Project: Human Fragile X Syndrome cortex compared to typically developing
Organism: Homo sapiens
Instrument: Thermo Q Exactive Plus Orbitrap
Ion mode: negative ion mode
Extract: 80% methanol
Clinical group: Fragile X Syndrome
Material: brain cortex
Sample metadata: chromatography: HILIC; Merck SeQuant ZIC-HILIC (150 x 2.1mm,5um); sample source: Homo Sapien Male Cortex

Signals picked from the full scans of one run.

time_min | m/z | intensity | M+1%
5.77 | 89.031 | 7.9e4 | -
5.77 | 213.186 | 6.9e4 | -
5.77 | 169.017 | 5.1e4 | -
5.77 | 206.163 | 3.9e4 | -
5.77 | 267.062 | 1.9e5 | -
5.77 | 478.162 | 1.3e5 | -
5.77 | 542.144 | 1.0e5 | -
5.77 | 267.054 | 9.0e4 | -
5.77 | 331.073 | 6.7e4 | -
5.79 | 130.038 | 1.2e5 | -
5.79 | 803.237 | 8.7e4 | -
5.79 | 847.201 | 7.8e4 | 41
5.79 | 123.901 | 5.6e4 | -
5.79 | 220.178 | 4.0e4 | -
5.80 | 365.091 | 3.1e5 | -
5.80 | 364.095 | 8.1e4 | -
5.80 | 305.030 | 5.9e4 | -
5.80 | 293.070 | 5.3e4 | -
5.80 | 232.925 | 4.4e4 | -
5.82 | 89.026 | 2.3e5 | 13
5.82 | 544.144 | 9.6e4 | -
5.82 | 245.078 | 8.5e4 | -
5.82 | 267.093 | 7.7e4 | -
5.82 | 185.154 | 7.6e4 | -
5.82 | 267.216 | 4.9e4 | -
5.82 | 100.984 | 3.6e4 | -
5.82 | 277.073 | 3.4e4 | -
5.82 | 395.102 | 4.0e4 | -
5.84 | 157.051 | 1.2e5 | -
5.84 | 150.016 | 9.3e4 | -
5.84 | 144.056 | 7.4e4 | -
5.84 | 110.999 | 6.0e4 | -
5.84 | 175.062 | 6.0e4 | -
5.84 | 162.066 | 5.6e4 | -
5.84 | 146.071 | 5.6e4 | -
5.84 | 198.078 | 5.4e4 | -
5.84 | 93.008 | 4.8e4 | -
5.84 | 177.077 | 4.1e4 | -
5.84 | 276.018 | 4.1e4 | -
5.84 | 172.062 | 4.0e4 | -
5.84 | 119.060 | 3.4e4 | -
5.87 | 155.009 | 1.1e5 | -
5.87 | 122.035 | 5.5e4 | -
5.87 | 312.051 | 5.2e4 | -
5.87 | 107.043 | 4.7e4 | -
5.87 | 127.987 | 3.5e4 | -
5.87 | 352.051 | 8.0e4 | -
5.89 | 109.039 | 2.3e5 | -
5.89 | 418.098 | 2.2e5 | 22
5.89 | 236.005 | 1.3e5 | -
5.89 | 148.051 | 9.7e4 | -
5.89 | 136.051 | 8.1e4 | -
5.89 | 134.035 | 7.0e4 | -
5.89 | 117.054 | 4.3e4 | -
5.89 | 308.126 | 3.7e4 | -
5.91 | 319.078 | 6.3e4 | -
5.91 | 145.086 | 4.2e4 | -
5.91 | 213.012 | 3.2e4 | -
5.92 | 412.111 | 6.3e4 | -
5.92 | 517.136 | 5.5e4 | -
5.94 | 229.048 | 2.6e5 | 8
5.94 | 89.020 | 1.5e5 | -
5.94 | 116.049 | 1.4e5 | -
5.94 | 449.025 | 9.2e4 | -
5.94 | 185.056 | 8.7e4 | -
5.94 | 283.068 | 7.6e4 | -
5.94 | 142.065 | 4.9e4 | -
5.94 | 174.012 | 3.9e4 | -
5.94 | 260.078 | 3.1e4 | -
5.96 | 131.035 | 1.4e5 | -
5.96 | 493.146 | 7.8e4 | -
5.96 | 213.078 | 6.1e4 | -
5.96 | 269.063 | 6.1e4 | -
5.97 | 247.063 | 1.2e5 | -
5.97 | 365.091 | 1.0e5 | -
5.97 | 289.038 | 4.8e4 | -
5.97 | 223.008 | 3.7e4 | -
5.99 | 155.082 | 3.2e5 | -
5.99 | 121.051 | 1.1e5 | -
5.99 | 110.035 | 8.3e4 | -
5.99 | 460.115 | 8.1e4 | -
5.99 | 256.094 | 7.5e4 | -
5.99 | 215.067 | 7.3e4 | -
5.99 | 349.126 | 5.9e4 | -
5.99 | 251.051 | 4.3e4 | -
5.99 | 329.048 | 3.3e4 | -
6.01 | 188.075 | 5.7e4 | -
6.01 | 124.987 | 5.3e4 | -
6.01 | 145.033 | 5.3e4 | -
6.01 | 429.152 | 4.8e4 | -
6.01 | 164.115 | 4.4e4 | -
6.01 | 138.019 | 4.4e4 | -
6.01 | 74.992 | 4.2e4 | -
6.01 | 203.092 | 4.0e4 | -
6.01 | 253.019 | 3.9e4 | -
6.01 | 245.030 | 3.8e4 | -
6.01 | 112.039 | 3.2e4 | -
6.01 | 225.064 | 1.4e5 | 14
6.01 | 482.097 | 3.8e4 | -
6.03 | 83.024 | 3.1e5 | -
6.03 | 159.077 | 2.8e5 | -
6.03 | 82.028 | 2.7e5 | -
6.03 | 336.058 | 2.7e5 | -
6.03 | 74.023 | 2.3e5 | -
6.03 | 91.029 | 2.2e5 | -
6.03 | 148.051 | 2.0e5 | -
6.03 | 171.067 | 1.9e5 | -
6.03 | 157.051 | 1.8e5 | -
6.03 | 134.035 | 1.7e5 | -
6.03 | 121.040 | 1.7e5 | -
6.03 | 136.051 | 1.7e5 | -
6.03 | 133.051 | 1.6e5 | -
6.03 | 118.040 | 1.6e5 | -
6.03 | 120.056 | 1.6e5 | -
6.03 | 186.078 | 1.5e5 | -
6.03 | 130.040 | 1.5e5 | -
6.03 | 177.033 | 1.4e5 | -
6.03 | 366.050 | 1.4e5 | -
6.03 | 159.067 | 1.3e5 | -
6.03 | 105.045 | 1.2e5 | -
6.03 | 150.066 | 1.2e5 | -
6.03 | 123.055 | 1.2e5 | -
6.03 | 147.067 | 1.1e5 | -
6.03 | 175.062 | 1.0e5 | -
6.03 | 162.066 | 1.0e5 | -
6.03 | 81.044 | 9.7e4 | -
6.03 | 82.040 | 9.6e4 | -
6.03 | 149.046 | 9.0e4 | -
6.03 | 124.050 | 8.9e4 | -
6.03 | 177.077 | 7.6e4 | -
6.03 | 172.062 | 7.4e4 | -
6.03 | 202.072 | 7.3e4 | -
6.03 | 198.078 | 7.0e4 | -
6.03 | 189.077 | 7.0e4 | -
6.03 | 146.071 | 6.4e4 | -
6.03 | 137.071 | 6.2e4 | -
6.03 | 93.008 | 6.1e4 | -
6.03 | 160.051 | 6.0e4 | -
6.03 | 216.088 | 5.6e4 | -
6.03 | 187.062 | 5.6e4 | -
6.03 | 86.023 | 5.5e4 | -
6.03 | 116.024 | 5.4e4 | -
6.03 | 138.066 | 5.4e4 | -
6.03 | 210.078 | 5.2e4 | -
6.03 | 184.062 | 5.2e4 | -
6.03 | 125.034 | 5.2e4 | -
6.03 | 99.019 | 5.1e4 | -
6.03 | 200.093 | 4.9e4 | -
6.03 | 225.089 | 4.9e4 | -
6.03 | 114.018 | 4.8e4 | -
6.03 | 173.046 | 4.8e4 | -
6.03 | 213.089 | 4.4e4 | -
6.03 | 183.067 | 4.2e4 | -
6.03 | 135.944 | 4.2e4 | -
6.03 | 318.047 | 4.1e4 | -
6.03 | 212.094 | 4.0e4 | -
6.03 | 239.105 | 3.9e4 | -
6.03 | 111.055 | 3.9e4 | -
6.03 | 127.050 | 3.9e4 | -
6.03 | 175.024 | 3.8e4 | -
6.03 | 140.985 | 3.7e4 | -
6.03 | 441.082 | 3.7e4 | -
6.03 | 158.071 | 3.6e4 | -
6.03 | 351.105 | 3.4e4 | -
6.03 | 228.089 | 3.4e4 | -
6.04 | 384.061 | 2.3e5 | 17
6.06 | 100.039 | 6.1e4 | -
6.06 | 167.057 | 5.0e4 | -
6.06 | 94.029 | 4.2e4 | -
6.06 | 137.060 | 4.2e4 | -
6.08 | 111.008 | 1.9e5 | -
6.08 | 199.097 | 3.9e4 | -
6.11 | 98.023 | 1.6e5 | -
6.11 | 190.035 | 1.6e5 | -
6.11 | 79.956 | 1.6e5 | -
6.11 | 89.020 | 1.4e5 | -
6.11 | 102.018 | 6.3e4 | -
6.11 | 84.044 | 5.8e4 | -
6.11 | 337.061 | 4.7e4 | 32
6.11 | 292.167 | 3.8e4 | -
6.13 | 109.039 | 3.4e5 | -
6.13 | 338.073 | 3.0e5 | 13
6.13 | 131.035 | 1.1e5 | -
6.13 | 137.035 | 8.1e4 | -
6.13 | 130.022 | 6.4e4 | -
6.13 | 113.034 | 5.3e4 | -
6.13 | 349.058 | 4.1e4 | -
6.13 | 110.023 | 3.4e4 | -
6.15 | 115.075 | 2.3e5 | -
6.15 | 112.987 | 8.2e4 | -
6.15 | 89.014 | 5.2e4 | -
6.15 | 148.062 | 4.0e4 | -
6.18 | 116.034 | 2.2e5 | -
6.18 | 74.023 | 2.2e5 | -
6.18 | 103.039 | 2.1e5 | -
6.18 | 126.904 | 1.3e5 | -
6.18 | 228.993 | 1.3e5 | -
6.18 | 89.020 | 1.2e5 | -
6.18 | 126.994 | 1.1e5 | -
6.18 | 176.001 | 6.0e4 | -
